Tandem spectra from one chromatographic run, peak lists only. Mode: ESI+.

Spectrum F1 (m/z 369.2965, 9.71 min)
M/Z  Abund
96.082  10
116.986  10
233.154  10
287.103  18
348.258  10
349.278  13
350.259  10
367.195  92
367.758  10
369.295  100

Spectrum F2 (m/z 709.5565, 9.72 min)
M/Z  Abund
349.262  8
353.265  100
354.271  23
363.263  12
379.281  91
380.283  20
381.296  6
541.417  5
541.897  5
706.906  7

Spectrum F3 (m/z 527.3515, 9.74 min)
M/Z  Abund
142.025  9
331.221  3
363.261  7
363.767  3
363.994  4
383.360  5
384.373  4
524.360  5
525.336  5
527.356  100

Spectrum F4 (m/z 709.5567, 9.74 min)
M/Z  Abund
353.265  100
354.273  18
355.267  6
363.269  6
376.273  6
379.280  81
380.281  23
383.169  5

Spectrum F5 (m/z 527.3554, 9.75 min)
M/Z  Abund
142.026  10
355.318  3
363.267  4
383.358  3
384.372  3
524.338  4
524.377  4
525.248  3
525.363  4
527.355  100

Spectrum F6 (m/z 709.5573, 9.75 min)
M/Z  Abund
353.264  100
354.266  20
363.267  4
368.199  5
379.279  81
380.285  17
541.914  5

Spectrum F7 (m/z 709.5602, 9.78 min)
M/Z  Abund
349.268  4
350.273  6
351.254  5
353.212  5
353.266  100
354.268  23
377.308  4
379.283  77
380.282  26
383.166  4

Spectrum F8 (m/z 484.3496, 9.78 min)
M/Z  Abund
105.072  7
165.088  13
225.062  9
321.277  13
322.280  10
339.277  13
452.724  10
481.356  44
482.369  18
484.352  100

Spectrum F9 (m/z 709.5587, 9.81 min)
M/Z  Abund
349.267  7
350.270  5
353.264  59
354.267  9
379.280  100
380.282  23

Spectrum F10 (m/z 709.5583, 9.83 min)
M/Z  Abund
349.270  10
350.272  6
353.265  35
354.269  9
379.280  100
380.283  25

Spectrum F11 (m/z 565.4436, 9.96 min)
M/Z  Abund
93.070  4
145.083  7
156.044  4
295.222  5
423.365  5
544.472  4
562.435  4
562.493  18
563.496  6
565.445  100

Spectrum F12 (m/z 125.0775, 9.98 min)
M/Z  Abund
81.036  54
102.968  84
107.059  100
116.974  92

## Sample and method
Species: Mus musculus
Mass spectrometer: maXis
This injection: time: 6 months; material: feces; antibiotics: none; extract: ethanol-water (9:1); strain: C57Bl/6; method: reverse phase C18, ESI positive, maXis Impact HD; treatment: normal chow diet
Data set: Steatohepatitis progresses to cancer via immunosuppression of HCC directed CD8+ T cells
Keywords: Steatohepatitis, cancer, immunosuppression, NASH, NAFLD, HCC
